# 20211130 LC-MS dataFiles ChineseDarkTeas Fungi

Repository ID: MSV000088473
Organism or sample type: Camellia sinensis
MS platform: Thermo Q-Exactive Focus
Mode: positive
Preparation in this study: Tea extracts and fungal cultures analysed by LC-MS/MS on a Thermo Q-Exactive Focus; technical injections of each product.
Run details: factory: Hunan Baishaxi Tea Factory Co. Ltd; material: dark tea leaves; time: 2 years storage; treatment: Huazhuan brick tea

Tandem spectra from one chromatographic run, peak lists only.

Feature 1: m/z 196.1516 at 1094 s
No.	m/z	rel. int.
1	61.0108	19
2	62.9899	4
3	73.0469	22
4	75.0262	4
5	79.0211	7
6	81.0702	18
7	91.0575	100
8	105.0731	12
9	107.0524	12
10	173.1359	79
11	196.1525	21

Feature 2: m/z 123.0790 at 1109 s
No.	m/z	rel. int.
1	81.0699	6
2	82.0528	100
3	109.8701	4
4	123.0803	26

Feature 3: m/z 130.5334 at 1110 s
No.	m/z	rel. int.
1	77.9989	25
2	87.0042	100
3	96.0095	6
4	113.9638	36

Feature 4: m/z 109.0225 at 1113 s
No.	m/z	rel. int.
1	67.0545	7
2	77.0012	24
3	86.0065	100
4	88.9525	6
5	95.0117	8

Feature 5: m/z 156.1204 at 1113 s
No.	m/z	rel. int.
1	59.0315	20
2	75.0264	6
3	77.0419	41
4	105.0732	100
5	133.1044	27

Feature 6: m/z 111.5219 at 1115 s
No.	m/z	rel. int.
1	65.0630	16
2	88.0044	100
3	89.0021	93
4	97.0097	19
5	98.0075	40
6	100.0115	21

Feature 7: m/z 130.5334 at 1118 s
No.	m/z	rel. int.
1	68.9934	5
2	77.9989	29
3	87.0042	100
4	110.0202	6
5	113.9638	31

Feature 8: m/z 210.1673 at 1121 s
No.	m/z	rel. int.
1	59.0315	30
2	61.0108	26
3	75.0263	27
4	77.0419	74
5	79.0212	30
6	81.0701	11
7	93.0368	55
8	95.0160	12
9	100.0579	11
10	105.0732	67
11	117.0729	12
12	128.0890	13
13	187.1516	100
14	210.1682	26

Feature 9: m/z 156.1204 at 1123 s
No.	m/z	rel. int.
1	59.0316	18
2	75.0262	6
3	77.0419	40
4	87.0626	6
5	93.0368	6
6	105.0732	100
7	128.0890	5
8	133.1042	25

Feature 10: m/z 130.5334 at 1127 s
No.	m/z	rel. int.
1	68.9935	4
2	77.9989	26
3	87.0042	100
4	96.0094	4
5	110.0202	6
6	113.9639	31

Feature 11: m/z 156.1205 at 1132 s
No.	m/z	rel. int.
1	59.0314	4
2	77.0419	38
3	81.0002	4
4	87.0624	7
5	93.0369	12
6	105.0732	100
7	115.0943	5
8	128.0891	13
9	133.1045	26
10	156.1205	4

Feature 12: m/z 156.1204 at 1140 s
No.	m/z	rel. int.
1	59.0314	6
2	75.0263	4
3	77.0418	36
4	87.0624	4
5	93.0368	15
6	105.0732	100
7	115.0943	5
8	128.0892	13
9	133.1044	28
10	156.1207	5

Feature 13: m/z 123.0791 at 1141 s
No.	m/z	rel. int.
1	82.0527	100
2	123.0800	13

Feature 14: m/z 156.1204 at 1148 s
No.	m/z	rel. int.
1	59.0315	8
2	62.9901	4
3	77.0419	45
4	81.0004	5
5	87.0625	7
6	93.0368	13
7	105.0732	100
8	115.0944	5
9	128.0892	11
10	133.1044	27
11	156.1208	4

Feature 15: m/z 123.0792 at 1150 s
No.	m/z	rel. int.
1	81.0701	14
2	82.0528	100
3	123.0806	46

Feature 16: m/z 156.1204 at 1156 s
No.	m/z	rel. int.
1	59.0314	7
2	62.9900	5
3	77.0419	41
4	87.0626	6
5	93.0368	13
6	105.0732	100
7	115.0944	5
8	128.0893	13
9	133.1046	31
10	156.1209	5

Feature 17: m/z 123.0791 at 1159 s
No.	m/z	rel. int.
1	82.0527	100
2	123.0800	14

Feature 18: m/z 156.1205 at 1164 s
No.	m/z	rel. int.
1	59.0316	6
2	62.9900	5
3	77.0419	39
4	87.0625	5
5	93.0369	13
6	105.0732	100
7	115.0942	5
8	128.0891	11
9	133.1045	25

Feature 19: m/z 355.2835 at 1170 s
No.	m/z	rel. int.
1	55.0547	13
2	67.0545	25
3	69.0700	6
4	79.0545	5
5	81.0700	24
6	91.0543	6
7	93.0699	4
8	95.0857	19
9	109.1013	6
10	135.1170	5
11	245.2266	29
12	263.2372	37
13	337.2746	24
14	355.2827	100

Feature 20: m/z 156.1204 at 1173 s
No.	m/z	rel. int.
1	59.0315	7
2	62.9900	5
3	75.0262	5
4	77.0419	38
5	81.0005	4
6	87.0625	5
7	93.0369	12
8	105.0732	100
9	128.0893	13
10	133.1046	31
11	156.1207	5

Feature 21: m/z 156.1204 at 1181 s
No.	m/z	rel. int.
1	59.0316	5
2	77.0418	32
3	87.0626	4
4	98.0477	5
5	105.0732	100
6	133.1046	19
7	139.0743	5

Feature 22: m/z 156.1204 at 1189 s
No.	m/z	rel. int.
1	59.0316	19
2	75.0262	5
3	77.0419	36
4	87.0626	7
5	98.0475	5
6	105.0732	100
7	128.0892	5
8	133.1047	35
9	139.0740	13

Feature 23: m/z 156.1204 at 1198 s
No.	m/z	rel. int.
1	59.0316	10
2	75.0262	4
3	77.0419	28
4	87.0627	6
5	93.0369	4
6	105.0733	100
7	133.1047	33

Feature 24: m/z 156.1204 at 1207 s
No.	m/z	rel. int.
1	59.0316	17
2	77.0419	39
3	87.0627	7
4	93.0369	6
5	98.0476	18
6	105.0732	100
7	128.0895	5
8	133.1044	24
9	139.0744	9

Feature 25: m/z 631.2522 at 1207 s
No.	m/z	rel. int.
1	53.0586	5
2	67.9155	6
3	192.8741	6
4	305.0954	7
5	519.6963	8
6	537.2272	10
7	555.2371	8
8	587.2661	13
9	631.2521	100

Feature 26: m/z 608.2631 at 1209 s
No.	m/z	rel. int.
1	403.1924	2
2	404.2025	2
3	419.2254	3
4	431.1863	2
5	445.2035	8
6	460.2273	3
7	473.2007	3
8	487.2165	3
9	488.2217	3
10	503.2476	4
11	536.2385	3
12	548.2448	20
13	549.2507	28
14	608.2632	100

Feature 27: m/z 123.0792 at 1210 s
No.	m/z	rel. int.
1	71.9373	5
2	72.9111	6
3	82.0528	100
4	100.0633	6
5	123.0806	28

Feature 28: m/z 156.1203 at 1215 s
No.	m/z	rel. int.
1	59.0315	5
2	62.9900	4
3	75.0264	4
4	77.0419	38
5	81.0005	4
6	87.0625	5
7	93.0369	11
8	98.0477	4
9	105.0732	100
10	115.0943	5
11	128.0891	9
12	133.1045	27
13	156.1213	5

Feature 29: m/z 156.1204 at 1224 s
No.	m/z	rel. int.
1	59.0315	18
2	75.0264	7
3	77.0419	37
4	87.0627	6
5	93.0368	5
6	105.0732	100
7	128.0892	6
8	133.1045	25
9	139.0742	5

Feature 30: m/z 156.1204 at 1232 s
No.	m/z	rel. int.
1	59.0314	7
2	62.9900	6
3	77.0419	37
4	81.0004	4
5	87.0626	5
6	93.0369	15
7	98.0477	14
8	105.0732	100
9	110.0714	4
10	115.0940	4
11	128.0891	9
12	133.1046	25
13	139.0741	13

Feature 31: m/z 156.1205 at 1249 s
No.	m/z	rel. int.
1	59.0316	15
2	77.0419	26
3	87.0623	6
4	98.0475	19
5	105.0732	100
6	133.1045	21
7	139.0742	13

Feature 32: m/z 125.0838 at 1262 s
No.	m/z	rel. int.
1	57.0532	18
2	70.0653	22
3	82.0652	19
4	83.0603	66
5	84.0446	68
6	97.0762	19
7	125.0828	100

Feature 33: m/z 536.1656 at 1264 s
No.	m/z	rel. int.
1	73.0469	44
2	91.0575	68
3	149.0448	22
4	167.0557	49
5	225.0427	14
6	266.9991	27
7	281.0510	13
8	283.0301	28
9	299.0620	100
10	344.9763	17
11	415.0365	31
12	503.1068	32
13	519.1416	33
14	536.1667	77

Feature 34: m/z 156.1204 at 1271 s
No.	m/z	rel. int.
1	59.0314	10
2	77.0420	29
3	98.0476	25
4	105.0733	100
5	110.0715	5
6	131.1550	5
7	133.1045	27
8	139.0741	18

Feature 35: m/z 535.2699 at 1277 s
No.	m/z	rel. int.
1	405.2091	13
2	419.2248	17
3	434.2439	2
4	447.2175	6
5	535.2708	100

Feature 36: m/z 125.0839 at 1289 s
No.	m/z	rel. int.
1	82.0651	12
2	83.0606	45
3	84.0445	41
4	84.0636	15
5	97.0760	13
6	108.0809	12
7	125.0829	100

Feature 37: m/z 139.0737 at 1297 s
No.	m/z	rel. int.
1	57.0214	44
2	58.0291	8
3	77.8819	4
4	81.9562	5
5	82.9257	5
6	98.0476	100
7	139.0744	7

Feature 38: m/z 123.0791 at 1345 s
No.	m/z	rel. int.
1	82.0527	100
2	123.0806	22

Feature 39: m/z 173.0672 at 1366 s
No.	m/z	rel. int.
1	80.9929	9
2	82.0139	52
3	99.0033	12
4	100.0244	100
5	118.0350	28
6	122.0194	40
7	123.0406	14
8	132.0031	14
9	150.0145	56

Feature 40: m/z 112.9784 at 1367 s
No.	m/z	rel. int.
1	71.9520	14
2	80.9955	12
3	90.0009	100
4	99.0061	68

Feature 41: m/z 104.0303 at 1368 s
No.	m/z	rel. int.
1	60.9580	100
2	72.0092	16
3	81.0146	38
4	90.0198	23

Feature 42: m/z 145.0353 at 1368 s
No.	m/z	rel. int.
1	60.9581	6
2	60.9868	8
3	62.9294	36
4	78.9972	10
5	80.9929	4
6	81.0144	13
7	90.0199	7
8	97.0078	9
9	99.0035	5
10	103.9557	5
11	104.0091	6
12	121.9663	70
13	122.0194	100

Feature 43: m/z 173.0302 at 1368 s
No.	m/z	rel. int.
1	80.9927	8
2	97.0077	4
3	99.0034	29
4	104.0088	9
5	122.0194	75
6	132.0037	21
7	150.0143	100
8	173.0305	6

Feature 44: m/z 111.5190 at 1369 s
No.	m/z	rel. int.
1	57.9352	5
2	67.9901	7
3	75.9355	5
4	78.9990	6
5	79.9967	4
6	88.0044	100
7	89.0020	84
8	97.0097	45
9	98.0073	33
10	100.0109	23

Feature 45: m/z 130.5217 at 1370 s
No.	m/z	rel. int.
1	67.9351	22
2	76.0017	8
3	77.9989	20
4	85.0070	64
5	87.0042	100
6	94.0121	6
7	96.0095	7
8	113.9639	36
9	126.9721	29

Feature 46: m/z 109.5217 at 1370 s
No.	m/z	rel. int.
1	54.9379	5
2	56.9874	5
3	60.0889	4
4	65.9926	30
5	71.9405	18
6	74.9977	100
7	77.9989	10
8	84.0030	18
9	87.0043	49
10	89.0082	6
11	90.9480	5
12	98.0139	7

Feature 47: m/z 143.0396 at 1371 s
No.	m/z	rel. int.
1	56.9652	35
2	61.0075	6
3	70.0127	32
4	79.0180	100
5	88.0233	32

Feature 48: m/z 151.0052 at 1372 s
No.	m/z	rel. int.
1	68.9523	41
2	68.9824	15
3	82.0139	16
4	86.9627	4
5	86.9929	35
6	87.0041	6
7	100.0245	60
8	105.0035	53
9	110.0089	9
10	118.0351	24
11	118.9841	6
12	123.0139	9
13	128.0194	100
14	146.0300	23

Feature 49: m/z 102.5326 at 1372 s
No.	m/z	rel. int.
1	56.9652	100
2	59.0065	6
3	68.0117	26
4	70.0129	11
5	77.0173	4
6	79.0179	26

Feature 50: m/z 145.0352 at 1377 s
No.	m/z	rel. int.
1	60.9868	6
2	62.9294	10
3	78.9971	9
4	81.0145	4
5	97.0077	9
6	99.0034	6
7	104.0085	5
8	121.9663	24
9	122.0194	100

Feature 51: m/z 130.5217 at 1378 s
No.	m/z	rel. int.
1	68.9934	5
2	72.9372	4
3	77.9989	21
4	85.0070	13
5	87.0042	100
6	96.0094	8
7	113.9639	33
8	126.9721	5

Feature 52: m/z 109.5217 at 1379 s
No.	m/z	rel. int.
1	65.9925	9
2	71.9404	6
3	74.9977	27
4	77.9988	21
5	84.0030	7
6	87.0042	100
7	89.0084	7
8	90.9478	6
9	96.0092	9
10	98.0136	12

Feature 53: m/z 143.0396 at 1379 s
No.	m/z	rel. int.
1	56.9652	30
2	61.0075	7
3	70.0127	38
4	79.0180	100
5	88.0233	17
6	120.0237	4

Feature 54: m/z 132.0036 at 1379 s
No.	m/z	rel. int.
1	78.9990	13
2	79.9967	7
3	88.0043	100
4	89.0019	58
5	97.0095	55
6	98.0075	28
7	99.0033	24
8	100.0138	7
9	115.9642	42
10	117.9597	13
11	122.0194	47

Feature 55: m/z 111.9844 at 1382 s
No.	m/z	rel. int.
1	70.9581	4
2	79.9967	7
3	89.0020	100
4	98.0075	52

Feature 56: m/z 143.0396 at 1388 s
No.	m/z	rel. int.
1	56.9652	29
2	61.0074	5
3	70.0127	36
4	79.0180	100
5	88.0233	21

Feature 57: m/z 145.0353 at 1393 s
No.	m/z	rel. int.
1	60.9868	5
2	62.9294	6
3	78.9972	9
4	97.0077	12
5	99.0032	5
6	104.0086	5
7	121.9663	15
8	122.0194	100

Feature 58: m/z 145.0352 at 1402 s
No.	m/z	rel. int.
1	62.9294	8
2	78.9972	7
3	81.0145	5
4	97.0077	16
5	99.0034	5
6	104.0084	5
7	121.9663	20
8	122.0194	100
9	145.0356	4

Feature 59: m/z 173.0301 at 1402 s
No.	m/z	rel. int.
1	97.0077	8
2	99.0034	29
3	104.0086	6
4	122.0193	70
5	125.9609	4
6	132.0036	19
7	145.0354	4
8	148.9773	6
9	149.9795	7
10	150.0143	100
11	173.0304	9

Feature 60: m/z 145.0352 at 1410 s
No.	m/z	rel. int.
1	62.9294	11
2	78.9972	6
3	81.0145	9
4	90.0197	4
5	97.0078	14
6	99.0033	6
7	104.0087	4
8	121.9663	21
9	122.0194	100
10	145.0354	7

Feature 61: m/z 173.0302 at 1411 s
No.	m/z	rel. int.
1	80.9930	10
2	99.0034	27
3	104.0087	18
4	122.0195	93
5	132.0035	29
6	150.0143	100

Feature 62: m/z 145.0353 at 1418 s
No.	m/z	rel. int.
1	60.9580	5
2	62.9294	10
3	78.9972	6
4	81.0144	8
5	97.0078	16
6	99.0036	5
7	104.0084	5
8	121.9663	21
9	122.0194	100
10	145.0354	6

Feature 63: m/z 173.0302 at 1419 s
No.	m/z	rel. int.
1	80.9929	5
2	97.0077	9
3	99.0034	35
4	104.0087	7
5	122.0194	90
6	126.9982	4
7	132.0036	20
8	145.0358	7
9	150.0143	100
10	173.0304	9

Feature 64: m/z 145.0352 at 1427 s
No.	m/z	rel. int.
1	60.9580	4
2	62.9294	7
3	78.9971	7
4	81.0144	12
5	90.0198	4
6	97.0077	13
7	99.0034	5
8	104.0086	5
9	121.9663	15
10	122.0194	100
11	145.0354	5

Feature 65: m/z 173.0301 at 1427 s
No.	m/z	rel. int.
1	80.9929	6
2	99.0035	19
3	104.0089	14
4	122.0193	70
5	132.0036	25
6	150.0143	100

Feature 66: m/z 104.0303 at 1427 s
No.	m/z	rel. int.
1	60.0812	19
2	60.9580	100
3	63.0042	4
4	72.0093	11
5	81.0145	31
6	90.0197	24
7	97.0079	6

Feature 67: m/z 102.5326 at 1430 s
No.	m/z	rel. int.
1	56.9652	100
2	59.0066	10
3	68.0118	15
4	77.0169	7
5	79.0180	26
6	88.0232	9

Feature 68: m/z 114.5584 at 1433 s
No.	m/z	rel. int.
1	62.0241	13
2	71.0293	100
3	80.0345	14

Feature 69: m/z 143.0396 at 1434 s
No.	m/z	rel. int.
1	56.9652	32
2	61.0074	6
3	70.0127	34
4	79.0180	100
5	88.0233	29

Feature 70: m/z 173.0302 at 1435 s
No.	m/z	rel. int.
1	78.9972	5
2	80.9927	10
3	99.0035	24
4	104.0088	13
5	122.0193	68
6	132.0035	20
7	150.0143	100

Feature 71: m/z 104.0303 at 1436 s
No.	m/z	rel. int.
1	60.0811	14
2	60.9580	100
3	81.0145	36
4	90.0198	22
5	97.0078	13

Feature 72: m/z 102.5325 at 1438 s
No.	m/z	rel. int.
1	56.9652	100
2	59.0066	6
3	68.0116	14
4	70.0128	8
5	79.0181	17
6	88.0233	12

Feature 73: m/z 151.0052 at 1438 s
No.	m/z	rel. int.
1	68.9489	4
2	68.9523	26
3	68.9822	31
4	82.0139	44
5	86.9929	40
6	100.0245	59
7	105.0036	30
8	110.0088	17
9	118.0351	20
10	128.0193	100
11	146.0298	19

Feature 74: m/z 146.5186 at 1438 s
No.	m/z	rel. int.
1	93.9843	16
2	102.9898	25
3	104.9079	24
4	111.9948	4
5	124.0151	100

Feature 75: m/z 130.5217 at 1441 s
No.	m/z	rel. int.
1	67.9351	36
2	68.9520	7
3	76.0016	24
4	77.9988	24
5	78.9827	6
6	78.9881	5
7	85.0070	59
8	87.0042	100
9	94.0123	8
10	99.8681	7
11	108.0226	8
12	113.9637	27
13	126.9722	47

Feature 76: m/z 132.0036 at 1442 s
No.	m/z	rel. int.
1	78.9991	14
2	88.0044	100
3	89.0021	42
4	97.0095	48
5	98.0074	19
6	99.0034	50
7	100.0145	22
8	115.9643	33
9	116.9721	8
10	117.9596	9
11	122.0194	71
12	126.9980	6

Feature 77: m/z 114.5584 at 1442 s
No.	m/z	rel. int.
1	62.0241	14
2	71.0293	100
3	80.0345	14

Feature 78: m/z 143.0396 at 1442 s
No.	m/z	rel. int.
1	56.9652	28
2	61.0075	8
3	70.0127	49
4	79.0180	100
5	88.0233	8
6	102.0340	4

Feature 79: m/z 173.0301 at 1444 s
No.	m/z	rel. int.
1	80.9927	8
2	99.0034	27
3	104.0086	9
4	122.0194	78
5	132.0036	22
6	150.0143	100
7	173.0303	6

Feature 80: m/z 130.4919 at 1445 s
No.	m/z	rel. int.
1	67.9351	14
2	68.9523	7
3	77.9988	23
4	85.0070	38
5	87.0041	100
6	90.9477	4
7	96.0094	8
8	108.0231	6
9	113.9638	29
10	126.9722	17

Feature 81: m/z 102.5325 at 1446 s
No.	m/z	rel. int.
1	56.9652	100
2	59.0066	11
3	68.0118	22
4	79.0179	24
5	88.0233	9

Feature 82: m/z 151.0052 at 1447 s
No.	m/z	rel. int.
1	68.9523	64
2	68.9824	28
3	82.0139	39
4	86.9929	48
5	100.0244	60
6	105.0034	31
7	110.0088	28
8	118.0349	6
9	128.0194	100
10	146.0301	15

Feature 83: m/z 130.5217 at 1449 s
No.	m/z	rel. int.
1	77.9988	23
2	85.0070	17
3	87.0042	100
4	96.0096	7
5	113.9639	36
6	126.9720	6

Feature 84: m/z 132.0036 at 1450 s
No.	m/z	rel. int.
1	80.9924	5
2	88.0044	100
3	89.0021	41
4	97.0095	48
5	98.0073	17
6	99.0034	53
7	100.0138	22
8	115.9642	35
9	116.9718	11
10	117.9595	9
11	122.0194	91
12	126.9982	6

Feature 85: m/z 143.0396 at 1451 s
No.	m/z	rel. int.
1	56.9652	36
2	61.0074	6
3	70.0127	33
4	79.0180	100
5	88.0233	31
6	120.0236	6

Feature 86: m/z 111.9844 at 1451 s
No.	m/z	rel. int.
1	70.9582	6
2	79.9968	13
3	89.0021	100
4	98.0074	59

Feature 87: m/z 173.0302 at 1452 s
No.	m/z	rel. int.
1	78.9971	4
2	80.9928	8
3	99.0034	26
4	104.0088	9
5	107.9506	5
6	122.0194	74
7	132.0037	22
8	148.9769	5
9	149.9799	6
10	150.0143	100
11	173.0304	4

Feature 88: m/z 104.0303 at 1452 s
No.	m/z	rel. int.
1	60.0811	7
2	60.9580	100
3	72.0091	5
4	81.0144	54
5	90.0199	27
6	97.0080	32
7	99.0033	5

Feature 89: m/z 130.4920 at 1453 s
No.	m/z	rel. int.
1	77.9989	23
2	85.0069	8
3	87.0042	100
4	96.0094	5
5	113.9638	28

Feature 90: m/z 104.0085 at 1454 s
No.	m/z	rel. int.
1	60.0811	4
2	60.9580	100
3	72.0092	13
4	81.0145	27
5	90.0198	29
6	97.0076	27

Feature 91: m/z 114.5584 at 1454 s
No.	m/z	rel. int.
1	62.0240	12
2	71.0293	100
3	80.0345	7
